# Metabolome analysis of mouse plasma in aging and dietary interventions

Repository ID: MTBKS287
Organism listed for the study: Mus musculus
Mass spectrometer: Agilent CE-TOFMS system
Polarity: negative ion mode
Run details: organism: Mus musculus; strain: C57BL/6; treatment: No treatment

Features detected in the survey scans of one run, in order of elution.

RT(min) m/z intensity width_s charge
6.01 89.025 1.4e3 8 -
6.02 60.664 3.3e3 7 -
6.02 60.755 3.0e3 7 -
6.02 61.163 2.4e3 5 -
6.02 123.990 2.0e3 14 -
6.02 61.811 1.5e3 7 -
6.04 194.984 2.0e3 18 -
6.04 106.022 1.9e3 15 -
6.04 61.692 1.5e3 7 -
6.06 60.800 3.0e3 10 -
6.06 121.189 2.5e3 5 -
6.07 60.941 2.5e3 5 -
6.08 92.454 2.0e3 4 -
6.08 118.350 2.0e3 7 -
6.08 118.023 1.9e3 5 -
6.09 60.428 4.6e3 5 -
6.10 120.211 6.2e3 7 -
6.10 120.908 2.7e3 5 -
6.10 92.504 1.7e3 10 -
6.11 60.121 8.6e3 9 -
6.11 60.904 2.7e3 5 -
6.11 91.036 1.7e3 11 -
6.13 92.220 3.9e3 5 -
6.13 60.764 3.1e3 11 -
6.13 144.996 2.0e3 298 -
6.16 60.474 4.2e3 5 -
6.17 92.147 9.0e3 5 -
6.17 120.173 7.8e3 17 -
6.17 58.696 4.1e3 7 -
6.17 121.208 2.5e3 4 -
6.17 61.574 1.7e3 5 -
6.18 60.094 1.0e4 7 -
6.18 144.991 1.7e3 3 -
6.21 92.133 9.4e3 9 -
6.21 119.989 6.5e3 7 -
6.21 92.162 5.2e3 9 -
6.21 152.060 2.1e3 6 -
6.21 118.547 1.9e3 5 -
6.22 60.446 4.3e3 8 -
6.22 121.170 2.6e3 5 -
6.22 117.941 1.5e3 8 -
6.23 60.275 5.6e3 9 -
6.23 58.741 4.1e3 5 -
6.23 77.994 3.8e3 312 -
6.23 61.090 3.1e3 4 -
6.23 92.470 2.0e3 9 -
6.23 61.902 1.4e3 7 -
6.26 92.219 3.7e3 4 -
6.26 137.044 1.7e3 8 -
6.26 61.742 1.5e3 5 -
6.27 60.727 2.9e3 7 -
6.27 124.036 2.8e3 79 -
6.27 144.996 1.7e3 62 -
6.27 150.044 1.5e3 8 -
6.28 92.292 3.1e3 4 -
6.29 59.950 7.3e3 7 -
6.30 60.157 7.2e3 7 -
6.30 60.873 2.7e3 5 -
6.30 62.028 2.2e3 5 -
6.31 119.937 7.1e3 5 -
6.33 119.982 6.6e3 7 -
6.34 92.476 2.0e3 5 -
6.34 91.036 1.9e3 7 -
6.34 118.667 1.8e3 6 -
6.34 96.974 1.5e3 20 -
6.34 77.023 1.5e3 35 -
6.36 60.754 3.0e3 5 -
6.36 121.908 1.6e3 7 -
6.37 118.928 1.9e3 5 -
6.38 60.167 7.1e3 18 -
6.38 92.214 3.8e3 4 -
6.41 58.937 4.6e3 7 -
6.41 58.910 4.1e3 11 -
6.41 120.512 3.8e3 9 -
6.41 60.945 2.5e3 6 -
6.42 60.148 7.3e3 11 -
6.42 60.225 6.1e3 4 -
6.42 60.886 2.6e3 9 -
6.42 121.176 2.5e3 3 -
6.42 152.064 2.4e3 161 -
6.43 60.528 4.0e3 5 -
6.45 60.185 6.7e3 29 -
6.45 120.409 4.6e3 7 -
6.45 118.464 1.9e3 4 -
6.46 58.870 4.2e3 5 -
6.46 61.409 1.8e3 7 -
6.46 121.503 1.8e3 6 -
6.46 61.866 1.4e3 12 -
6.47 92.163 4.7e3 8 -
6.47 118.426 2.0e3 5 -
6.48 120.434 4.6e3 5 -
6.48 91.036 1.7e3 4 -
6.49 92.133 9.4e3 9 -
6.50 120.371 4.8e3 7 -
6.51 59.820 9.4e3 7 -
6.51 58.633 3.8e3 5 -
6.51 123.990 2.1e3 19 -
6.52 119.810 9.3e3 5 -
6.52 61.500 1.7e3 6 -
6.52 61.742 1.6e3 6 -
